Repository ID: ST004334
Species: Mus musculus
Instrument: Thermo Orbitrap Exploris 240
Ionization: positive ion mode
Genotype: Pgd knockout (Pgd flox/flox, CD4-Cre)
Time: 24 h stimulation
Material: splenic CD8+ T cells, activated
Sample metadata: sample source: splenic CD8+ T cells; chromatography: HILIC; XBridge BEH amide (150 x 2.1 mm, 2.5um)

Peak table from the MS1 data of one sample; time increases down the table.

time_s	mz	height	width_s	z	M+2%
174	223.045	1.1e5	6	-	-
174	364.142	1.1e5	10	-	-
174	346.131	9.3e4	8	-	-
174	128.070	8.9e4	19	-	-
174	324.183	5.4e4	9	-	-
175	177.112	1.6e5	29	-	-
175	122.081	1.3e5	9	-	-
175	344.262	6.2e4	5	-	-
175	338.341	5.7e4	7	-	-
176	449.338	7.4e4	9	-	-
176	226.122	6.7e4	27	-	-
176	860.549	6.6e4	5	-	-
176	261.131	6.2e4	6	-	-
176	152.128	6.0e4	5	-	-
176	475.272	5.8e4	12	-	-
176	326.342	5.6e4	10	-	-
176	625.216	5.2e4	4	-	-
177	239.093	1.2e5	15	-	-
177	532.355	8.1e4	8	-	-
177	445.234	7.5e4	17	-	-
177	367.132	6.5e4	8	-	-
177	815.635	6.4e4	21	-	-
177	167.106	5.3e4	5	-	-
177	209.154	4.6e4	4	-	-
177	353.048	4.5e4	4	-	-
178	184.060	2.0e5	28	-	-
178	207.159	6.4e4	23	-	-
178	434.245	5.7e4	11	-	-
178	546.210	5.7e4	7	-	-
179	317.216	7.8e4	14	-	-
179	387.180	6.3e4	13	-	-
179	253.227	5.9e4	25	-	-
180	436.342	1.9e5	8	-	-
180	810.549	1.6e5	21	-	-
180	134.117	1.3e5	26	-	-
180	273.091	9.7e4	16	-	-
180	409.200	7.1e4	7	-	-
180	310.118	6.0e4	14	-	-
180	556.442	5.8e4	9	-	-
181	354.185	5.5e5	7	1	-
181	182.165	5.1e5	5	-	-
181	380.164	3.9e5	8	1	-
181	488.301	3.8e5	7	1	-
181	708.513	3.4e5	8	1	-
181	240.180	3.0e5	7	-	-
181	183.149	2.4e5	5	-	-
181	284.207	2.3e5	7	-	-
181	382.216	2.2e5	6	-	-
181	159.149	2.1e5	7	-	-
181	184.181	1.9e5	7	-	-
181	167.154	1.5e5	5	-	-
181	239.140	1.4e5	7	-	-
181	223.144	1.2e5	6	-	-
181	328.233	1.0e5	7	-	-
181	782.509	8.9e4	12	-	-
181	125.107	8.6e4	5	-	-
181	586.234	7.6e4	14	-	-
181	196.154	6.7e4	4	-	-
181	736.544	6.6e4	4	-	-
181	336.110	5.5e4	10	-	-
181	310.141	5.4e4	9	-	-
182	789.621	3.0e5	21	1	-
182	291.116	9.6e4	15	-	-
182	530.175	5.6e4	10	-	-
182	866.663	5.4e4	14	-	-
183	746.606	6.1e5	20	1	-
183	701.560	3.8e5	9	-	-
183	306.291	1.5e5	11	-	-
183	775.606	1.5e5	19	-	-
183	689.560	1.1e5	10	-	-
183	309.145	9.8e4	14	-	-
183	404.207	7.7e4	13	-	-
183	215.175	7.6e4	11	-	-
183	214.143	7.1e4	24	-	-
183	286.310	6.5e4	8	-	-
183	550.387	6.3e4	6	-	-
183	171.101	6.1e4	20	-	-
183	243.182	6.0e4	10	-	-
183	220.190	6.0e4	10	-	-
183	209.138	6.0e4	10	-	-
183	227.128	5.8e4	15	-	-
183	216.195	5.8e4	17	-	-
183	676.548	5.7e4	5	-	-
183	693.527	5.7e4	6	-	-
183	169.122	5.3e4	18	-	-
183	171.112	5.2e4	25	-	-
183	146.117	5.0e4	20	-	-
183	824.653	4.7e4	13	-	-
184	309.115	3.5e5	14	-	-
184	760.567	2.9e5	10	-	-
184	810.579	2.6e5	10	-	-
184	188.093	2.4e5	22	-	-
184	617.247	2.1e5	13	1	-
184	544.340	1.9e5	8	-	-
184	154.122	1.6e5	22	-	-
184	249.134	1.4e5	9	-	-
184	198.149	1.2e5	15	-	-
184	520.341	1.1e5	5	-	-
184	450.322	1.1e5	12	-	-
184	811.668	1.1e5	11	-	-
184	168.102	1.0e5	21	-	-
184	808.545	1.0e5	14	-	-
184	212.164	9.5e4	11	-	-
184	216.159	7.7e4	9	-	-
184	211.133	7.3e4	14	-	-
184	180.107	7.1e4	19	-	-
184	731.608	6.7e4	8	-	-
184	181.122	6.7e4	16	-	-
184	300.181	6.5e4	14	-	-
184	174.058	6.5e4	14	-	-
184	246.170	6.5e4	18	-	-
184	783.536	6.4e4	8	-	-
184	172.097	5.6e4	9	-	-
184	184.133	5.5e4	28	-	-
184	720.589	5.4e4	7	-	-
184	169.133	5.2e4	16	-	-
184	184.169	5.1e4	18	-	-
184	243.134	4.6e4	13	-	-
184	214.180	4.5e4	7	-	-
185	309.117	3.7e5	9	-	-
185	162.058	3.4e5	21	-	-
185	163.075	2.2e5	23	-	-
185	494.324	2.1e5	7	1	-
185	284.331	2.0e5	14	-	-
185	282.099	1.5e5	30	-	-
185	482.361	1.2e5	8	-	-
185	782.522	1.1e5	15	-	-
185	170.117	1.1e5	31	-	-
185	169.086	6.5e4	17	-	-
185	216.123	5.7e4	12	-	-
185	243.087	5.3e4	7	-	-
185	838.564	5.0e4	8	-	-
185	180.066	4.8e4	6	-	-
185	277.240	4.8e4	9	-	-
186	331.109	5.6e5	16	1	-
186	468.309	1.5e5	7	-	-
186	223.154	1.3e5	30	-	-
186	192.159	1.1e5	14	-	-
186	518.322	1.0e5	6	-	-
186	180.098	1.0e5	10	-	-
186	175.096	9.3e4	21	-	-
186	131.070	7.9e4	17	-	-
186	299.149	6.6e4	15	-	-
186	228.268	6.3e4	15	-	-
186	281.138	6.3e4	14	-	-
186	174.112	6.3e4	24	-	-
186	192.097	5.9e4	7	-	-
186	186.112	5.7e4	8	-	-
186	709.198	5.4e4	7	-	-
186	188.128	5.3e4	11	-	-
186	166.086	5.1e4	22	-	-
186	141.091	4.8e4	5	-	-
186	402.233	4.4e4	25	-	-
187	343.296	3.8e5	8	1	-
187	230.248	3.8e5	9	1	-
187	184.096	1.4e5	10	-	-
187	393.159	1.2e5	22	-	-
187	174.149	1.1e5	31	-	-
187	354.120	9.8e4	18	-	-
187	309.111	7.7e4	10	-	-
187	175.086	7.0e4	9	-	-
187	178.070	6.6e4	14	-	-
187	128.107	5.9e4	24	-	-
187	256.300	4.8e4	11	-	-
187	868.654	4.7e4	9	-	-
187	145.032	4.6e4	4	-	-
188	138.091	2.8e5	48	-	-
188	347.083	1.5e5	9	-	-
188	312.362	1.3e5	17	-	-
188	261.131	8.6e4	7	-	-
188	174.160	5.9e4	5	-	-
188	346.131	5.7e4	5	-	-
188	223.045	5.4e4	5	-	-
188	167.106	5.3e4	5	-	-
188	217.106	4.7e4	11	-	-
188	305.157	4.5e4	8	-	-
188	195.128	4.4e4	5	-	-
188	283.091	4.3e4	12	-	-
189	360.362	2.9e5	13	1	-
191	290.123	5.0e4	51	-	-
192	460.269	4.5e5	5	1	-
192	380.164	3.8e5	7	1	-
192	354.185	2.8e5	7	1	-
192	156.149	2.7e5	6	-	-
192	211.199	2.0e5	6	-	-
192	382.216	2.0e5	5	-	-
192	573.238	1.7e5	6	1	-
192	186.168	1.4e5	6	-	-
192	212.212	1.1e5	6	-	-
192	143.154	8.9e4	4	-	-
192	196.180	8.9e4	5	-	-
192	409.200	8.1e4	21	-	-
192	382.200	7.0e4	16	-	-
192	709.516	4.4e4	4	-	-
192	310.167	3.9e4	26	-	-
192	202.163	3.6e4	20	-	-
193	183.149	4.4e5	6	-	-
193	167.154	3.0e5	6	-	-
193	141.138	1.6e5	6	-	-
193	125.107	1.3e5	6	-	-
